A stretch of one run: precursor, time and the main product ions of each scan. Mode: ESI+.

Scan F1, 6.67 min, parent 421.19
81.0700 43
95.0853 47
105.0701 40
107.0855 51
109.0648 42
119.0856 42
133.1014 38
135.0807 39
159.1171 34
173.0968 37
255.1379 37
269.1544 34
283.1685 39
311.1646 39
339.1588 54
339.1958 40
357.1696 69
359.1845 35
375.1801 45
385.1603 65
385.2029 38
403.1727 100

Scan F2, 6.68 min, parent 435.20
81.0701 14
95.0856 15
107.0857 16
109.1009 21
119.0856 18
121.0650 14
121.1013 14
123.0805 13
135.0807 15
157.1015 15
159.1173 14
171.1169 14
199.1123 13
283.1686 15
325.1793 20
329.1742 14
353.1737 21
371.1851 29
389.1958 16
399.1782 22
417.1917 37
435.2007 100

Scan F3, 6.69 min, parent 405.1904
93.0700 8
95.0858 11
109.0650 8
119.0856 10
121.1013 8
133.1012 7
135.0804 9
145.1013 8
159.1169 8
295.1691 9
299.1636 9
313.1794 12
323.1645 13
327.1590 9
341.1756 23
345.1704 8
359.1861 13
369.1701 15
387.1360 11
387.1797 26
387.2192 8
405.1890 100

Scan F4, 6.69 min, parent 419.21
75.0445 52
95.0493 41
95.0855 39
107.0855 43
119.0856 40
145.1017 42
157.1016 42
159.1173 43
171.1172 49
173.0965 43
215.1068 41
295.1705 40
315.1580 68
327.1589 41
337.1810 46
355.1542 53
355.1920 78
373.1630 38
373.2028 47
383.1885 78
401.1493 89
401.2005 100

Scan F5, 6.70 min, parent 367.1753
95.0853 42
107.0857 37
109.0649 37
119.0856 45
121.1010 37
133.1013 40
159.1171 56
161.0963 38
171.1170 42
173.1327 45
243.1379 47
257.1544 39
275.1633 36
285.1484 61
303.1583 88
313.1428 37
321.1695 45
331.1537 79
331.1911 50
349.1642 81
349.2029 40
367.1707 100

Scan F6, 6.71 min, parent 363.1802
107.0855 11
119.0854 11
133.1011 12
157.1013 10
171.1169 13
173.0961 10
215.1074 11
239.1438 11
253.1583 11
257.1535 18
271.1689 19
281.1535 17
285.1482 20
299.1638 35
303.1574 25
317.1378 10
317.1745 27
327.1589 32
345.1323 11
345.1695 69
345.2068 10
363.1790 100

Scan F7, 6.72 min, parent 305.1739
107.0857 17
121.1011 19
133.1014 18
145.1013 17
149.0966 18
151.0756 18
157.1015 18
159.1171 25
161.0963 21
165.0550 39
171.1169 19
199.1481 23
227.1425 22
241.1590 23
245.1536 35
247.1320 18
259.1332 22
259.1690 39
269.1537 27
287.1288 27
287.1642 98
305.1739 100

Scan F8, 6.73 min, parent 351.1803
107.0856 32
109.1011 29
119.0858 28
121.1012 42
133.1013 29
157.1011 32
159.1172 30
161.0964 29
171.1169 29
187.1117 29
227.1430 29
241.1592 27
245.1537 34
259.1693 41
269.1535 35
287.1642 86
305.1381 29
305.1745 41
315.1588 62
333.1326 28
333.1697 88
351.1794 100

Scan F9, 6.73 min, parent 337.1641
107.0857 28
119.0859 20
121.1015 23
133.1012 21
145.1015 28
159.1173 27
171.1170 27
173.1327 23
185.1325 28
213.1275 22
227.1431 31
231.1373 29
245.1536 38
255.1380 35
259.1321 22
273.1486 65
291.1588 51
291.2196 23
301.1431 38
301.1797 22
319.1545 75
337.1629 100

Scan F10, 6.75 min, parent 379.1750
107.0855 21
121.1014 18
145.1013 18
157.1011 16
159.1170 18
171.1166 20
241.1592 17
245.1541 16
269.1533 26
271.1695 16
273.1485 17
287.1641 25
297.1483 19
301.1425 18
315.1588 46
319.1544 18
333.1684 35
343.1544 40
343.1915 21
361.1642 56
361.2023 20
379.1704 100

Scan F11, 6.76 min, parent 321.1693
95.0857 13
107.0855 18
119.0856 14
133.1013 15
145.1012 14
157.1014 14
159.1170 15
171.1168 14
173.0963 17
173.1326 16
175.1121 14
187.1119 13
197.1326 13
215.1433 18
229.1593 17
243.1381 19
257.1537 40
261.1483 20
275.1642 30
285.1487 29
303.1589 56
321.1687 100

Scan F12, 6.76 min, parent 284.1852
93.0700 16
95.0859 8
99.0806 9
109.0650 9
109.1013 35
111.0442 46
121.1011 13
135.1168 7
145.1014 10
155.1064 7
161.1327 8
163.1125 7
173.0962 25
181.1227 17
189.1278 18
191.1067 26
207.1381 26
209.1174 100
222.1208 6
231.1391 9
249.1486 37
267.1589 58

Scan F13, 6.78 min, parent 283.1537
107.0856 62
111.0805 29
113.0597 58
119.0858 26
123.0803 25
125.0961 24
129.0547 23
153.0912 25
161.0963 25
163.1118 31
165.0913 26
181.0861 100
181.1220 39
189.0911 24
205.1222 30
207.1015 26
219.1381 32
223.1326 82
225.1116 34
247.1328 50
265.1427 75
283.1524 31

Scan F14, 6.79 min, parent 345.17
93.0700 3
119.0858 5
145.1014 4
157.1012 4
159.1173 5
169.1012 3
171.1174 4
173.0959 3
187.1119 4
197.1322 4
239.1431 6
253.1595 4
267.1371 4
271.1689 4
281.1530 8
285.1485 7
299.1637 14
309.1480 5
327.1217 4
327.1588 21
327.1958 6
345.1681 100

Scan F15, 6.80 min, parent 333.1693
107.0858 11
109.0646 10
119.0856 12
135.0803 9
145.1013 12
157.1014 19
159.1167 12
171.1169 13
173.0958 11
185.1327 10
199.1487 10
209.1331 10
241.1578 12
255.1373 10
269.1534 24
273.1485 11
287.1642 31
297.1481 13
315.1219 10
315.1587 39
315.1958 12
333.1684 100

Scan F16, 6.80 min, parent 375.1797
95.0856 7
109.0649 6
119.0856 7
145.1013 6
157.1013 8
159.1170 6
161.0960 6
171.1172 7
183.1169 7
241.1218 6
265.1583 7
269.1532 8
283.1695 11
297.1476 6
311.1639 14
329.1369 6
329.1757 14
339.1617 9
339.1909 8
357.1691 23
357.2076 9
375.1788 100

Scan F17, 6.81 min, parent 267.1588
123.0805 6
151.0755 100
181.0860 7
189.1275 31
193.0860 49
207.1379 4
211.0966 32
231.1380 5
249.1485 51
267.1588 79

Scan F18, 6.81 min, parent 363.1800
107.0857 12
119.0854 11
121.1015 12
131.0859 10
145.1011 10
157.1012 11
159.1175 13
171.1169 13
211.1490 10
239.1434 11
253.1591 10
257.1531 14
271.1690 18
281.1535 19
285.1485 15
299.1637 37
303.1587 13
317.1748 23
327.1592 31
345.1329 10
345.1702 50
363.1791 100

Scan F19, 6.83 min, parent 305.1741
95.0855 11
109.0650 11
119.0856 12
133.1015 11
145.1012 15
151.0758 14
157.1014 14
159.1174 13
171.1167 13
175.1121 11
185.1327 15
199.1108 11
213.1276 11
227.1438 15
241.1587 14
245.1537 23
259.1335 15
259.1696 24
269.1536 15
287.1316 12
287.1643 48
305.1740 100

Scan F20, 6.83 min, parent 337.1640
95.0856 22
107.0857 21
109.1012 23
119.0854 21
121.1013 22
145.1010 20
159.1174 25
173.0967 20
175.1116 20
213.1276 20
227.1437 24
231.1384 30
245.1533 41
255.1380 24
259.1328 22
273.1484 58
291.1593 38
301.1428 46
301.1792 20
319.1537 72
319.1899 30
337.1629 100

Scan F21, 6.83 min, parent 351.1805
95.0856 26
107.0856 33
109.0648 28
109.1012 28
119.0858 36
121.1015 28
133.1012 32
145.1012 39
151.0758 26
157.1015 31
159.1173 43
171.1171 31
241.1594 34
245.1528 32
259.1346 29
259.1680 37
269.1532 48
287.1642 84
305.1743 49
315.1586 67
333.1696 93
351.1794 100

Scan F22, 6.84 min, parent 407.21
93.0700 25
95.0856 21
105.0700 21
107.0857 27
109.0649 21
119.0858 21
149.0962 23
151.0756 22
173.0963 23
297.1859 23
315.1593 22
325.1797 32
329.1756 20
343.1612 36
343.1880 41
361.1635 33
361.2024 22
371.1449 29
371.1894 31
389.1502 31
389.1992 48
407.2128 100

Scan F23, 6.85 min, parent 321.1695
119.0856 19
123.0806 16
133.1013 17
145.1014 19
157.1012 19
159.1167 16
161.0963 16
171.1170 18
173.0959 15
173.1325 15
187.1122 16
211.1486 15
215.1432 22
229.1592 20
243.1387 21
257.1537 46
261.1478 21
275.1641 42
285.1486 30
303.1226 16
303.1587 64
321.1690 100

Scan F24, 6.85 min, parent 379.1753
107.0853 16
119.0857 15
133.1011 18
159.1174 18
187.1122 18
203.1072 16
227.1425 19
255.1394 19
269.1531 24
273.1485 19
287.1636 19
297.1480 25
297.1840 15
301.1429 19
315.1588 44
315.1955 16
325.1423 15
333.1691 34
343.1542 32
343.1909 19
361.1640 58
379.1734 100

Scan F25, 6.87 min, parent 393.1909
81.0700 21
93.0701 18
107.0855 22
133.1012 17
145.1013 19
157.1016 18
159.1173 22
161.0965 17
171.1172 16
269.1535 19
283.1692 24
287.1655 16
311.1640 27
315.1591 23
329.1742 42
339.1597 17
347.1833 22
352.0888 51
357.1701 37
370.0991 26
375.1802 43
393.1893 100

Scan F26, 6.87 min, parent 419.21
93.0699 18
107.0856 18
109.0650 17
121.1014 16
123.0806 17
145.1014 17
149.0963 17
157.1013 19
159.1172 17
211.1122 16
327.1952 17
337.1801 25
355.1534 19
355.1914 30
357.1667 16
365.1750 16
373.2066 23
383.1475 18
383.1871 30
401.1490 27
401.1986 37
419.2072 100

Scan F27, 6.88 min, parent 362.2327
91.0544 12
93.0700 39
95.0856 17
105.0700 14
107.0857 24
111.0805 15
119.0856 20
121.1012 19
136.1122 39
147.0805 17
149.0962 14
150.1280 16
154.1228 13
161.0962 17
162.1279 20
174.1277 16
178.1227 47
188.1433 13
192.1384 13
206.1541 28
344.2224 46
362.2336 100

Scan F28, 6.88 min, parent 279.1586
93.0699 14
105.0701 14
107.0858 17
119.0854 15
133.1012 19
135.0807 14
145.1012 21
149.0962 25
159.1169 16
161.0967 16
173.0966 18
173.1327 26
175.1121 14
177.0905 14
187.1119 16
201.1269 24
215.1435 26
219.1376 26
233.1539 24
243.1385 27
261.1485 45
279.1583 100

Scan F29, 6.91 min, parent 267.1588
95.0855 19
107.0855 10
109.0650 9
109.1011 9
119.0857 16
121.1014 11
123.0804 14
133.1012 11
135.1168 9
145.1016 9
151.0755 100
171.1165 10
185.1326 9
189.1275 35
193.0861 53
203.1437 11
207.1374 10
211.0967 30
213.1279 9
231.1381 20
249.1485 70
267.1584 89

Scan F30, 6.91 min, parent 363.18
93.0698 11
107.0854 9
119.0855 9
133.1012 11
145.1013 10
157.1011 10
159.1167 13
161.0966 9
183.1167 9
239.1431 11
253.1591 10
257.1531 13
271.1693 23
281.1534 15
285.1479 11
299.1636 35
303.1590 14
317.1752 26
327.1588 26
345.1326 9
345.1697 42
363.1788 100

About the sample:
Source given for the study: environmental samples
Acquired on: Q Exactive
Latitude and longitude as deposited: 34.85 N, 121.51 W
Extract: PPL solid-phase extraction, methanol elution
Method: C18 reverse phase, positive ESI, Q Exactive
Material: seawater dissolved organic matter
Data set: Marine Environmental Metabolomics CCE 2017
